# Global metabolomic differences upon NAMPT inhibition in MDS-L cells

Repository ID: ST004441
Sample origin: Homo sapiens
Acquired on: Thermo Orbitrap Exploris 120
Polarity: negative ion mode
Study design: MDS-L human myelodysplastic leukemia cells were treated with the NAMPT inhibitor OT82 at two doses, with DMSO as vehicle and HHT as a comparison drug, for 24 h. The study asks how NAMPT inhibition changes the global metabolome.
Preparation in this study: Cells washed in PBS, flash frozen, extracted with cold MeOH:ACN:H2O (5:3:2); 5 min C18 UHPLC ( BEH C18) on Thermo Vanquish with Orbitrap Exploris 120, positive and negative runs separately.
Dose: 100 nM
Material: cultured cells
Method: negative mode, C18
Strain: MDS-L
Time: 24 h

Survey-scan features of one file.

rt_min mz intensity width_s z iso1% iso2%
0.68 288.859 9.7e5 1 - - -
0.68 524.839 9.1e5 2 - - -
0.68 174.931 8.8e5 2 - - -
0.68 362.830 8.4e5 1 - - -
0.68 654.772 8.1e5 1 - - -
0.68 596.813 7.9e5 1 - - -
0.68 678.816 7.8e5 2 - - -
0.68 376.828 7.8e5 1 - - -
0.68 318.869 7.5e5 3 - - -
0.68 386.874 7.1e5 2 - - -
0.68 312.903 7.1e5 2 - - -
0.68 440.839 7.1e5 1 - - -
0.68 522.842 7.0e5 2 - - -
0.68 360.815 6.4e5 2 - - -
0.68 656.769 6.4e5 1 - - -
0.68 582.798 6.1e5 1 - - -
0.68 458.849 6.0e5 1 - - -
0.68 664.800 5.9e5 2 - - -
0.68 368.865 5.8e5 1 - - -
0.68 332.864 5.7e5 1 - - -
0.68 236.931 5.4e5 6 - - -
0.68 181.072 5.2e5 1 - - -
0.68 228.903 5.1e5 2 - - -
0.68 260.928 5.1e5 3 - - -
0.68 370.861 4.3e5 2 - - -
0.68 442.818 4.3e5 2 - - -
0.68 116.973 3.8e7 7 - - -
0.68 338.937 7.2e6 5 1 6 67
0.68 256.934 4.0e6 5 - - -
0.68 396.896 3.7e6 2 - - -
0.68 324.922 3.6e6 3 - - -
0.68 398.893 3.4e6 2 - - -
0.68 258.931 3.1e6 3 - - -
0.68 406.925 2.6e6 4 - - -
0.68 326.919 2.5e6 2 - - -
0.68 382.880 1.9e6 1 - - -
0.68 408.922 1.7e6 3 - - -
0.68 334.950 1.4e6 4 - - -
0.68 316.872 1.3e6 2 - - -
0.68 464.883 1.0e6 2 - - -
